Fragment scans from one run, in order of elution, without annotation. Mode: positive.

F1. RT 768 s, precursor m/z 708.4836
706.5159 / 18
706.4756 / 15
706.4104 / 16
706.3724 / 14
705.4934 / 16
664.4582 / 24
663.4641 / 55
609.4125 / 15
608.3937 / 25
607.3914 / 100
552.3458 / 26
551.3395 / 74
496.2532 / 15
495.2713 / 52
439.2155 / 14
340.2593 / 14
339.2362 / 18
175.1335 / 16

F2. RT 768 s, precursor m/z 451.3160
435.3118 / 12
434.3198 / 36
433.3253 / 100
405.3247 / 21
377.2673 / 11
340.2568 / 9
321.1876 / 6
278.1465 / 7
277.1303 / 8
251.1170 / 6
233.2050 / 7
232.2022 / 10
200.1081 / 5
162.0895 / 6
150.0883 / 6
148.1132 / 18
135.1038 / 26
134.0923 / 9

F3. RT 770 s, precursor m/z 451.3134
434.3286 / 37
433.3198 / 100
405.3289 / 11
378.2813 / 5
377.2501 / 10
365.2489 / 7
349.2610 / 7
335.3431 / 6
277.1278 / 6
236.2310 / 7
233.2273 / 6
232.1942 / 5
200.1096 / 6
152.0545 / 6
148.1086 / 13
135.1013 / 11
134.0966 / 10
121.0831 / 6

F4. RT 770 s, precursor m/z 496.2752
479.2903 / 17
478.2895 / 48
478.2218 / 12
366.1555 / 11
365.1629 / 21
340.2465 / 29
339.2461 / 64
339.2052 / 15
324.2443 / 10
323.2491 / 29
246.1889 / 10
227.1115 / 9
208.1939 / 9
184.0712 / 9
156.0435 / 100
131.0627 / 18
130.0619 / 60
128.0473 / 65

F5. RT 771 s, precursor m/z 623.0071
621.4261 / 18
620.7516 / 14
620.4387 / 12
558.0170 / 29
541.0096 / 17
540.0067 / 100
477.9912 / 48
475.9946 / 25
459.3060 / 11
455.9889 / 15
415.9612 / 28
413.9767 / 16
393.9674 / 23
331.9527 / 19
295.1866 / 21
224.1333 / 13
223.1234 / 12
177.0835 / 35

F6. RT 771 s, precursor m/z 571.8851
569.4102 / 23
568.8964 / 22
527.3604 / 16
511.1532 / 19
503.3643 / 16
447.2930 / 34
430.2806 / 17
429.2661 / 25
371.2533 / 19
361.1688 / 20
342.1417 / 16
217.1306 / 20
215.1604 / 37
205.1493 / 16
188.0997 / 31
157.1164 / 100
117.0903 / 25
99.0762 / 33

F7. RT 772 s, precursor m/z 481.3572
465.3697 / 5
464.3732 / 32
463.3676 / 100
351.2397 / 5
339.2397 / 7
221.2122 / 4
207.1973 / 12
206.1884 / 13
150.1243 / 5
136.1096 / 13
97.0874 / 6

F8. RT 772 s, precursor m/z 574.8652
573.0540 / 56
572.6957 / 49
572.3703 / 100
572.0411 / 97
554.3643 / 23
553.8475 / 28
553.3581 / 64
511.2693 / 24
505.3316 / 28
429.2846 / 26
411.2710 / 40
371.2424 / 52
323.1896 / 23
313.1924 / 30
215.1636 / 48
204.1173 / 23
195.0611 / 36
157.1213 / 43

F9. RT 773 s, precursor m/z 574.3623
572.7193 / 37
572.3737 / 89
572.0460 / 85
557.3755 / 22
553.8752 / 39
545.3724 / 30
515.3887 / 23
505.3441 / 29
487.3268 / 30
429.2756 / 45
411.2725 / 25
371.2415 / 31
313.2047 / 25
255.1502 / 27
215.1597 / 39
158.1303 / 21
157.1208 / 100

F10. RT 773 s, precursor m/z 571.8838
569.3686 / 15
553.3722 / 19
487.3189 / 20
429.2768 / 21
411.2918 / 14
371.2418 / 34
353.2245 / 21
313.1924 / 18
295.1859 / 23
255.1568 / 21
217.1281 / 15
215.1687 / 23
206.1364 / 15
158.1221 / 24
157.1199 / 100
117.0859 / 15
115.0729 / 36
101.0949 / 18

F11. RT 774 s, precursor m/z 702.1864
430.0861 / 14
429.0882 / 32
373.0938 / 10
371.0995 / 22
361.0245 / 11
360.0300 / 13
359.0266 / 32
357.0719 / 24
356.0705 / 38
355.0681 / 100
341.0185 / 30
299.0602 / 44
285.0095 / 33
281.0488 / 26
266.9969 / 17
225.0426 / 25
223.0622 / 51
167.0522 / 10

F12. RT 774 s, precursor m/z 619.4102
617.4478 / 9
617.3956 / 9
617.3355 / 11
558.0144 / 8
540.0202 / 35
475.9917 / 13
456.0083 / 9
393.9733 / 8
337.2413 / 10
331.9536 / 10
296.1901 / 10
295.1874 / 43
265.1780 / 18
253.1418 / 12
223.1263 / 24
207.0993 / 15
193.1137 / 22
177.0866 / 100

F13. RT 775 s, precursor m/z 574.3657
572.4263 / 13
572.0287 / 14
553.3582 / 18
538.3290 / 14
461.3883 / 13
429.2913 / 42
371.2430 / 32
353.2316 / 31
339.2414 / 15
334.1117 / 14
255.1508 / 26
215.1569 / 43
207.1362 / 15
206.1466 / 13
177.0798 / 15
158.1230 / 19
157.1181 / 100
97.0652 / 13

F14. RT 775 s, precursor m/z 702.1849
429.0857 / 20
371.1046 / 9
359.0265 / 46
357.0630 / 16
356.0667 / 31
355.0686 / 100
342.0227 / 10
341.0164 / 22
300.0633 / 12
299.0562 / 28
285.0088 / 21
282.0468 / 11
281.0462 / 17
266.9959 / 31
225.0391 / 24
224.0591 / 13
223.0576 / 35
167.0544 / 11

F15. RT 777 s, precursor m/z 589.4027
587.5570 / 7
587.4114 / 7
455.3298 / 5
414.2893 / 5
413.2958 / 8
367.2396 / 6
351.2108 / 4
338.2400 / 4
337.2276 / 6
325.1985 / 4
296.1945 / 6
295.1827 / 19
265.1742 / 16
253.1448 / 4
223.1337 / 16
207.0903 / 10
193.1160 / 23
177.0846 / 100

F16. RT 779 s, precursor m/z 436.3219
434.3441 / 6
434.1920 / 9
421.3152 / 12
390.2406 / 13
354.3345 / 10
353.2518 / 7
344.1397 / 7
323.9754 / 7
280.1731 / 12
253.1435 / 6
234.0926 / 8
200.1488 / 6
194.1087 / 6
183.0641 / 7
159.0735 / 7
150.0309 / 7
149.0212 / 100
119.0817 / 6

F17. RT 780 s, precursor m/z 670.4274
668.4714 / 29
667.4229 / 24
633.4717 / 26
545.3612 / 32
447.2919 / 26
429.2861 / 48
389.2447 / 35
377.1692 / 28
353.2505 / 23
313.1973 / 55
291.2105 / 32
234.1780 / 45
233.1731 / 90
186.1195 / 97
175.1317 / 100
117.0878 / 95

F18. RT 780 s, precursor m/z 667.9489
665.4276 / 19
633.4767 / 19
621.4131 / 17
487.3231 / 20
447.2984 / 28
429.2827 / 38
389.2552 / 18
377.1750 / 21
331.2091 / 20
292.2177 / 22
291.2145 / 55
255.1529 / 24
234.1738 / 27
233.1717 / 100
186.1210 / 53
176.1355 / 18
175.1298 / 82
117.0884 / 79

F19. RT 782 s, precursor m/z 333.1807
331.2301 / 9
331.1949 / 11
291.1535 / 16
275.0985 / 8
248.0946 / 12
236.0843 / 17
235.0820 / 100
234.0783 / 82
222.0779 / 22
221.0671 / 74
219.0972 / 9
204.0840 / 7
196.1163 / 16
182.0869 / 7
172.1133 / 8
97.8683 / 8
96.0457 / 12

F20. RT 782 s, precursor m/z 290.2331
288.2624 / 15
274.1607 / 12
263.1486 / 13
262.2491 / 17
247.1405 / 47
227.1526 / 19
215.9863 / 13
198.8662 / 12
191.1196 / 15
191.0782 / 18
177.1079 / 13
162.0865 / 38
146.0940 / 14
140.1003 / 12
136.1074 / 100
134.0941 / 19
108.0764 / 16
107.0721 / 20

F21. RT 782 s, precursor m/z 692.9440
690.4807 / 81
690.4092 / 60
689.5544 / 51
689.5093 / 66
689.4273 / 57
600.7567 / 59
505.3479 / 78
505.3200 / 51
491.3115 / 47
447.2915 / 52
413.2608 / 78
313.1926 / 52
219.1567 / 54
175.1348 / 47
166.1312 / 49
161.1187 / 100
141.1501 / 46
102.0961 / 49

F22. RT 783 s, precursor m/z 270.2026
226.1541 / 13
226.1452 / 14
225.1573 / 100
208.1505 / 5
207.1459 / 23
179.1154 / 6
169.1061 / 6
169.0818 / 10
168.1006 / 26
167.1154 / 16
140.1042 / 17
126.0891 / 5
98.0571 / 9

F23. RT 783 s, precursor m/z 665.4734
663.4441 / 44
662.9568 / 44
662.4323 / 72
564.3846 / 16
563.3790 / 20
505.3395 / 18
487.3242 / 26
447.3034 / 20
429.2824 / 22
389.2453 / 16
331.2097 / 19
313.1993 / 28
291.2122 / 52
255.1559 / 23
233.1710 / 90
176.1361 / 19
175.1321 / 83
117.0890 / 100

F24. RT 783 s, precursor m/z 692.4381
690.4932 / 85
690.4008 / 21
690.3707 / 20
689.9544 / 30
689.8514 / 17
689.7841 / 20
689.4949 / 100
689.4316 / 81
583.3853 / 18
493.3265 / 20
413.2622 / 22
353.2138 / 20
275.1627 / 17
267.1680 / 17
194.1229 / 20
179.1057 / 21
161.1177 / 20
117.0884 / 28

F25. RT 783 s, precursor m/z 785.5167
783.7899 / 65
783.5300 / 100
783.1932 / 47
783.0457 / 41
782.4979 / 40
781.4998 / 97
737.4929 / 86
670.4357 / 37
584.4075 / 47
525.3531 / 70
467.2999 / 43
447.2973 / 42
380.2436 / 50
273.1906 / 49
231.1945 / 47
186.1195 / 58
173.1517 / 41
117.0872 / 45

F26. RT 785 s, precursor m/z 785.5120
783.7702 / 47
783.5457 / 51
783.5177 / 50
783.1910 / 34
782.5192 / 33
782.1727 / 30
781.4861 / 49
563.3715 / 32
505.3304 / 35
429.2857 / 36
389.2517 / 51
351.2295 / 38
273.1829 / 50
243.1755 / 50
233.1702 / 55
173.1499 / 100
124.0856 / 34
115.0766 / 32

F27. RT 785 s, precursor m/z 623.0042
621.4108 / 23
621.0691 / 20
620.7325 / 48
558.0187 / 33
541.0051 / 24
540.0010 / 100
477.9924 / 39
475.9846 / 14
457.9880 / 16
455.9836 / 19
447.2925 / 12
415.9681 / 24
393.9635 / 24
373.9673 / 10
331.9537 / 20
287.9406 / 14
232.9213 / 11
215.1591 / 13

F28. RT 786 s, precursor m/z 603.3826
601.7219 / 34
601.5352 / 42
601.4901 / 36
601.4421 / 34
545.3653 / 26
543.3023 / 27
487.3226 / 28
486.3016 / 31
429.2884 / 48
411.2755 / 35
371.2330 / 38
339.2429 / 36
325.2269 / 29
295.1887 / 40
235.1579 / 29
217.1005 / 25
177.1163 / 39
157.1186 / 100

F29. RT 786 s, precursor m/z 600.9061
599.3477 / 14
598.6172 / 15
598.3701 / 13
505.3643 / 13
447.3487 / 14
447.3051 / 15
409.7743 / 14
389.2845 / 15
335.2248 / 13
313.1851 / 14
273.1950 / 15
233.1781 / 19
217.0681 / 13
177.1231 / 18
158.1227 / 17
157.1199 / 100
144.0780 / 15
115.0706 / 23

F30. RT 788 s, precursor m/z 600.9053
582.3783 / 9
543.3113 / 11
488.3359 / 8
467.3193 / 8
429.2786 / 17
371.2361 / 20
353.2240 / 9
313.1972 / 13
295.1854 / 9
261.1090 / 8
233.1760 / 8
215.1592 / 21
175.1301 / 8
158.1236 / 14
157.1199 / 100
129.0883 / 12
117.0879 / 15
115.0717 / 18

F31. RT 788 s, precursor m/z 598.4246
596.7207 / 7
596.3914 / 27
595.8824 / 11
595.3856 / 7
527.3520 / 8
430.2833 / 9
429.2803 / 16
407.2912 / 7
371.2300 / 16
353.2339 / 14
339.2389 / 19
273.2062 / 16
215.1589 / 23
206.1410 / 14
177.1175 / 10
158.1243 / 13
157.1206 / 100
115.0727 / 13

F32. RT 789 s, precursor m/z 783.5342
783.5285 / 57
781.5327 / 59
781.1777 / 100
737.5098 / 39
679.4751 / 35
621.4176 / 43
583.3811 / 39
525.3593 / 36
496.3241 / 64
447.2915 / 33
438.2954 / 38
233.1788 / 55
215.1398 / 44
186.1229 / 40
177.1136 / 61
175.1316 / 37
157.0999 / 48
133.0846 / 39

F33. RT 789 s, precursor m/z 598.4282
596.3925 / 21
595.3947 / 19
563.3691 / 12
487.3186 / 20
429.2802 / 32
411.2715 / 12
371.2293 / 15
353.2289 / 20
295.1837 / 12
293.1984 / 13
233.1751 / 29
216.1604 / 12
215.1611 / 34
175.1329 / 19
157.1220 / 100
117.0888 / 34
115.0759 / 25
99.0798 / 19

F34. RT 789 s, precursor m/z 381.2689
379.2663 / 12
379.2154 / 15
339.1634 / 10
337.2609 / 12
337.2317 / 15
336.2241 / 100
292.1725 / 12
291.1663 / 60
279.1677 / 19
263.1299 / 14
251.1377 / 13
234.1090 / 37
233.1311 / 10
225.1570 / 24
185.0073 / 10
157.1376 / 10
137.0764 / 11
121.1029 / 10

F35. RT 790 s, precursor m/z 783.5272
781.5244 / 76
781.1841 / 74
780.5173 / 53
779.5287 / 70
679.4620 / 46
563.3671 / 70
525.3534 / 70
438.2885 / 66
331.2151 / 54
313.2007 / 52
273.1842 / 48
214.1510 / 74
177.1127 / 57
175.1300 / 69
173.1510 / 69
133.0851 / 60
117.0899 / 100
115.1112 / 47

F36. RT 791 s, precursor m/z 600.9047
585.3950 / 9
582.3860 / 10
469.3105 / 16
448.2982 / 9
447.2911 / 8
429.2787 / 16
371.2345 / 14
353.2278 / 8
295.1840 / 14
273.2057 / 14
235.1571 / 8
215.1630 / 43
206.1369 / 10
177.1148 / 17
158.1198 / 13
157.1204 / 100
117.0872 / 9
115.0723 / 19

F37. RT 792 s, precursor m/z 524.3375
522.5990 / 67
522.4952 / 45
521.3792 / 100
489.3867 / 62
445.3122 / 51
413.2180 / 34
399.2731 / 42
393.2144 / 35
381.2802 / 45
368.2620 / 41
339.2422 / 78
313.0977 / 38
272.1295 / 32
268.2298 / 43
185.1382 / 33
173.1434 / 49
111.1134 / 38
111.0759 / 33

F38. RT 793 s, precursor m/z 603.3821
601.4328 / 19
582.3787 / 43
487.3201 / 40
429.2827 / 62
371.2393 / 25
353.2283 / 20
206.1388 / 28
157.1191 / 100
115.0743 / 19

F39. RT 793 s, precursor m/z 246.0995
190.0517 / 11
173.0381 / 12
172.0360 / 100
160.0925 / 5
159.1181 / 4
159.0873 / 5
144.0438 / 47
128.0499 / 10

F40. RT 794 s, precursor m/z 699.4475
697.3364 / 44
696.7209 / 31
684.5378 / 23
640.4213 / 27
634.4319 / 26
633.4373 / 47
429.0788 / 23
412.2597 / 24
339.2434 / 31
273.1888 / 32
263.2330 / 29
233.1703 / 26
215.1422 / 35
186.1210 / 56
177.1113 / 38
175.1334 / 38
117.0892 / 100
97.0963 / 44

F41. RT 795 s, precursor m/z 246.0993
244.1496 / 5
191.0510 / 6
190.0501 / 30
173.0399 / 11
172.0372 / 100
145.0475 / 6
144.0430 / 60
128.0467 / 21
126.0570 / 4

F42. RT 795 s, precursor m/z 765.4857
763.5359 / 100
762.2780 / 23
762.0091 / 32
761.4879 / 29
621.4158 / 31
505.3311 / 37
467.8055 / 29
409.2600 / 33
233.1694 / 29
223.1404 / 24
191.1261 / 35
175.1285 / 37
157.0997 / 35
133.0855 / 49
124.0816 / 32
117.0819 / 29
102.1275 / 32
101.0681 / 42

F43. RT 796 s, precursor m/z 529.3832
527.3950 / 100
527.1241 / 9
497.2502 / 8
433.8210 / 7
401.2950 / 7
395.2588 / 6
378.2411 / 5
359.1926 / 7
337.2212 / 7
292.9996 / 5
275.1277 / 8
273.1060 / 14
264.2311 / 8
260.0663 / 7
220.0464 / 5
191.0924 / 6
183.0998 / 8
173.0724 / 6

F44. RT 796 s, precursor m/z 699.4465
697.3417 / 38
696.9573 / 29
679.4655 / 30
679.4292 / 31
634.4559 / 31
633.4350 / 82
447.2868 / 41
409.7650 / 31
409.2611 / 46
389.2552 / 29
355.0623 / 32
291.2126 / 54
277.2145 / 30
233.1787 / 30
186.1186 / 54
175.1303 / 72
157.0966 / 31
117.0871 / 100

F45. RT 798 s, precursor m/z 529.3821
527.3897 / 100

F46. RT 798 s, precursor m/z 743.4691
741.5547 / 36
741.5073 / 59
740.1030 / 45
739.9934 / 48
739.4952 / 31
727.4666 / 38
679.4406 / 49
349.2573 / 29
311.2972 / 33
205.1437 / 46
201.1322 / 100
197.1032 / 31
197.0758 / 63
175.1292 / 35
172.1108 / 47
147.1011 / 60
146.0983 / 48
95.0880 / 29

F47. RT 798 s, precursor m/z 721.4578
719.4965 / 46
687.4083 / 71
651.4333 / 63
616.4428 / 32
615.4553 / 36
555.3693 / 35
496.3271 / 47
321.2371 / 46
313.1944 / 36
295.2350 / 34
278.2211 / 83
277.2094 / 80
219.1527 / 32
208.1335 / 48
168.0969 / 31
117.0893 / 100
103.0716 / 79
102.0638 / 40

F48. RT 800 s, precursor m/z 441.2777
439.3369 / 48
422.3298 / 18
421.3171 / 39
402.2918 / 14
401.2900 / 13
396.2738 / 24
378.2502 / 14
354.2555 / 25
354.2221 / 14
353.2946 / 18
353.2578 / 100
277.2134 / 17
241.1237 / 15
240.1182 / 14
221.2086 / 27
150.1258 / 22
124.0345 / 13
102.9640 / 14

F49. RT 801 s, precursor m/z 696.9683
694.4575 / 21
694.4238 / 12
693.5138 / 10
679.4489 / 13
661.4448 / 12
603.4017 / 15
447.2905 / 21
429.2804 / 14
401.2909 / 18
389.2419 / 13
291.2138 / 23
233.1692 / 47
215.1426 / 14
186.1196 / 33
176.1345 / 11
175.1318 / 100
157.1039 / 22
117.0881 / 77

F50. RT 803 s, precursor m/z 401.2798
381.2927 / 63
337.1989 / 49
314.1165 / 71
241.1081 / 51
208.1065 / 100
181.0548 / 58
140.1429 / 61

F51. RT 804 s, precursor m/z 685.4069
683.4567 / 100
683.2850 / 66
631.2549 / 50
615.4587 / 65
610.4081 / 49
609.4049 / 69
608.4098 / 49
563.3637 / 68
553.3231 / 74
359.0202 / 58
353.2536 / 73
339.2443 / 82
319.2163 / 65
277.2201 / 63
225.1451 / 51
194.1199 / 69
111.1105 / 51
109.1003 / 62

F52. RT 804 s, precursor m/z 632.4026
630.5493 / 40
630.4706 / 52
630.4062 / 32
563.3801 / 48
563.3530 / 47
551.3707 / 35
505.3279 / 63
487.3330 / 33
371.2356 / 39
355.0624 / 40
294.1823 / 32
283.0410 / 51
273.2037 / 48
265.1673 / 44
215.1636 / 48
210.1128 / 31
206.1388 / 70
157.1212 / 100

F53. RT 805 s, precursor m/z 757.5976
757.5910 / 8
755.8501 / 10
755.5009 / 6
679.4551 / 6
505.3347 / 7
429.0922 / 7
402.3049 / 13
401.2975 / 100
359.0245 / 8
355.0644 / 8
341.0088 / 9
339.2430 / 6
299.0557 / 12
239.0952 / 7
225.0330 / 5
167.0562 / 5
124.0769 / 8
117.0868 / 6

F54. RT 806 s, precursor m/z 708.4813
706.5131 / 14
670.9578 / 8
664.4540 / 22
663.4517 / 67
609.3931 / 10
608.3911 / 23
607.3885 / 75
552.3217 / 26
551.3303 / 100
505.3363 / 13
503.0053 / 11
496.2694 / 11
495.2669 / 77
439.2198 / 10
349.2420 / 10
319.1507 / 9
215.1432 / 8
188.0958 / 8

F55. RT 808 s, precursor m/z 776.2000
772.7598 / 10
445.1195 / 9
429.0854 / 16
372.1015 / 9
371.1002 / 34
360.0301 / 7
359.0276 / 26
357.0657 / 21
356.0685 / 31
355.0679 / 100
341.0171 / 18
299.0613 / 34
285.0057 / 17
282.0490 / 8
281.0485 / 30
266.9977 / 20
225.0467 / 10
223.0605 / 30

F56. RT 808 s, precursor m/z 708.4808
706.9500 / 13
706.4787 / 26
679.4526 / 11
665.4467 / 13
664.4629 / 31
663.4506 / 86
608.3940 / 32
607.3901 / 100
554.3759 / 15
552.3380 / 29
551.3245 / 94
497.2649 / 11
496.2664 / 35
495.2680 / 87
467.3078 / 11
438.2964 / 14
133.0864 / 12
118.0870 / 16

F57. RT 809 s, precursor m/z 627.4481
625.7394 / 25
625.4620 / 100
625.4153 / 45
625.2809 / 12
621.4232 / 12
469.3063 / 15
429.2795 / 18
411.2782 / 13
371.2381 / 13
353.2267 / 20
273.2010 / 19
233.1745 / 22
215.1606 / 64
175.1311 / 20
158.1195 / 11
157.1199 / 95
115.0721 / 52
99.0774 / 17

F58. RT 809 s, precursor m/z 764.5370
763.0263 / 9
762.5153 / 16
762.2607 / 8
762.0147 / 27
761.7557 / 9
761.4883 / 9
679.4551 / 6
621.4108 / 9
496.3305 / 8
467.8080 / 5
467.3049 / 7
447.2827 / 8
389.2439 / 6
215.1529 / 5
124.0774 / 6
103.1292 / 6
102.1258 / 100
101.0685 / 19

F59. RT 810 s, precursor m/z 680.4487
678.4213 / 6
677.9594 / 5
677.4202 / 8
664.4445 / 16
663.4515 / 34
621.4229 / 5
609.3987 / 7
608.3953 / 41
607.3860 / 50
553.3463 / 6
552.3328 / 22
551.3257 / 100
525.3399 / 5
505.3294 / 5
496.2627 / 29
495.2648 / 96
439.1973 / 24
383.1377 / 10

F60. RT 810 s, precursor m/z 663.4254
661.4480 / 22
661.1611 / 10
660.6727 / 13
659.7711 / 20
633.4416 / 22
632.9203 / 18
632.4283 / 65
609.4228 / 10
608.3897 / 21
607.3848 / 17
554.8864 / 11
552.3448 / 28
551.3278 / 58
496.3156 / 14
496.2663 / 30
495.2646 / 100
440.2081 / 23
439.2019 / 47

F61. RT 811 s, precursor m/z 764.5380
762.7735 / 13
762.5109 / 40
762.2510 / 18
762.0103 / 10
761.7706 / 24
761.5230 / 17
737.4987 / 20
525.3318 / 11
503.3206 / 10
497.3401 / 10
496.8288 / 12
429.2796 / 13
409.2614 / 12
389.2523 / 14
177.1083 / 9
117.0888 / 8
102.1253 / 100
101.0672 / 16

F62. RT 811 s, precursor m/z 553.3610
551.6296 / 95
550.6289 / 89
508.2983 / 32
384.1660 / 32
379.2920 / 34
372.2419 / 34
355.0677 / 79
353.2670 / 30
339.2482 / 64
333.2551 / 34
304.1944 / 36
302.2716 / 34
299.0482 / 40
285.0156 / 55
273.0256 / 45
223.0629 / 100
155.1064 / 33
133.0834 / 56

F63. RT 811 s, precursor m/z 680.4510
678.4913 / 9
678.3966 / 9
677.8239 / 9
677.4171 / 10
665.4672 / 11
664.4558 / 11
663.4505 / 33
608.3948 / 35
607.3842 / 60
552.3275 / 24
551.3207 / 71
497.2715 / 9
496.2675 / 39
495.2651 / 100
440.2111 / 13
439.1992 / 29
383.1418 / 10
211.0910 / 10

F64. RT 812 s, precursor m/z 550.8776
549.2777 / 49
520.3632 / 39
502.1015 / 36
494.3785 / 43
472.4332 / 44
441.1460 / 35
371.2183 / 46
355.0717 / 95
342.1201 / 35
310.8651 / 35
283.1584 / 38
231.1881 / 69
231.1603 / 35
191.1493 / 39
189.0281 / 46
173.1521 / 100
149.0912 / 41
131.0059 / 34

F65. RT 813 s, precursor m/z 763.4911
761.7670 / 38
761.5171 / 39
737.5088 / 20
719.4860 / 15
679.4689 / 18
621.4086 / 17
563.3738 / 20
505.3304 / 19
447.2979 / 18
409.7633 / 18
409.2691 / 17
408.2525 / 15
380.7535 / 25
379.8674 / 19
342.2235 / 21
177.1102 / 18
117.0912 / 22
102.1264 / 100

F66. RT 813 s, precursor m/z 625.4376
623.0311 / 36
622.0284 / 100
612.4169 / 5
558.0128 / 7
541.0137 / 10
540.0086 / 14
477.9925 / 7
467.3095 / 8
463.3953 / 5
417.9695 / 5
411.3581 / 8
371.0979 / 5
355.0664 / 5
339.2501 / 6
255.1606 / 5
220.1143 / 5
215.1666 / 8
157.1218 / 6

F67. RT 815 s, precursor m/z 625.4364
623.0372 / 62
622.4250 / 8
622.0286 / 100
558.0157 / 14
541.0245 / 10
540.0017 / 13
477.9950 / 17
476.0002 / 16
464.2830 / 7
415.9751 / 8
371.9677 / 7
355.0655 / 12
341.0172 / 8
299.0670 / 9
234.1880 / 7
210.1356 / 9
191.0736 / 7
177.1124 / 6

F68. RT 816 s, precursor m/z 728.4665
726.4980 / 9
725.3575 / 15
687.4331 / 9
686.4352 / 44
685.4371 / 100
679.4557 / 8
621.4181 / 11
531.4778 / 7
525.3507 / 8
505.3288 / 10
496.3346 / 10
447.2923 / 11
389.2501 / 9
313.2002 / 12
197.0810 / 31
175.1304 / 19
117.0892 / 28
99.0765 / 7

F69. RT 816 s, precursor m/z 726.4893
687.4531 / 12
686.4357 / 33
685.4351 / 100
679.4537 / 12
664.4655 / 10
496.8262 / 16
496.3264 / 10
467.8094 / 15
409.7734 / 15
331.2079 / 11
291.2149 / 23
255.1560 / 11
233.1785 / 12
197.0825 / 16
186.1244 / 22
175.1270 / 22
157.1039 / 12
117.0880 / 28

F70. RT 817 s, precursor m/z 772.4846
770.8486 / 77
770.5252 / 100
770.1932 / 68
770.0242 / 33
621.4139 / 42
612.4263 / 32
525.8460 / 27
525.3493 / 45
467.3202 / 26
409.2598 / 28
331.2009 / 31
313.1945 / 29
311.2538 / 39
233.1693 / 35
205.1397 / 29
175.1242 / 31
157.1014 / 25
147.1013 / 25

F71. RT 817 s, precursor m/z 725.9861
686.4365 / 53
685.4389 / 100
664.4409 / 15
641.4355 / 14
563.3989 / 15
554.3716 / 14
467.3267 / 15
429.2786 / 15
349.2535 / 17
313.1956 / 16
291.2103 / 27
234.1780 / 15
233.1736 / 43
197.0773 / 15
186.1200 / 46
175.1322 / 59
117.0871 / 35
115.0765 / 17

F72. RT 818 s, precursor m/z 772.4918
770.8432 / 34
770.5769 / 35
770.5120 / 68
770.1848 / 100
769.2974 / 31
737.5233 / 39
505.3401 / 35
467.8174 / 45
438.2838 / 61
355.0636 / 44
233.1706 / 52
215.1263 / 32
205.1411 / 43
186.1156 / 51
177.1104 / 50
172.1074 / 38
157.1154 / 36
147.0979 / 43

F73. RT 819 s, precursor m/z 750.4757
748.4700 / 47
748.0051 / 59
747.5543 / 87
747.4970 / 89
641.4377 / 58
621.4084 / 57
505.3336 / 52
496.3352 / 53
467.9795 / 47
438.2802 / 77
273.1837 / 51
244.1641 / 46
215.1438 / 46
197.1226 / 52
186.1224 / 95
179.1123 / 72
161.1142 / 100
117.0895 / 46

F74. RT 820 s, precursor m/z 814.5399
812.7985 / 39
812.2808 / 36
728.4986 / 26
612.4169 / 46
487.3232 / 29
447.2968 / 34
293.1993 / 43
273.1891 / 35
257.1326 / 27
244.1624 / 28
235.1548 / 66
233.1713 / 39
187.1080 / 42
177.1088 / 75
175.1294 / 32
158.0886 / 100
133.0791 / 25
117.0901 / 41

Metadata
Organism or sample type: Pseudoalteromonas sp.
Instrument: maXis
Study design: Six Pseudoalteromonas strains from octocorals were genome-sequenced and mined for biosynthetic gene clusters. Crude extracts from monocultures and from antimicrobial interactions with pathogens (S. aureus, E. coli, C. albicans, A. fumigatus) were analysed by LC-MS/MS molecular networking.
Extract: ethyl acetate
Strain: CO133X
Medium: M1 agar
Treatment: monoculture (no partner)
Study: Pseudoalteromonas sp. genome mining.
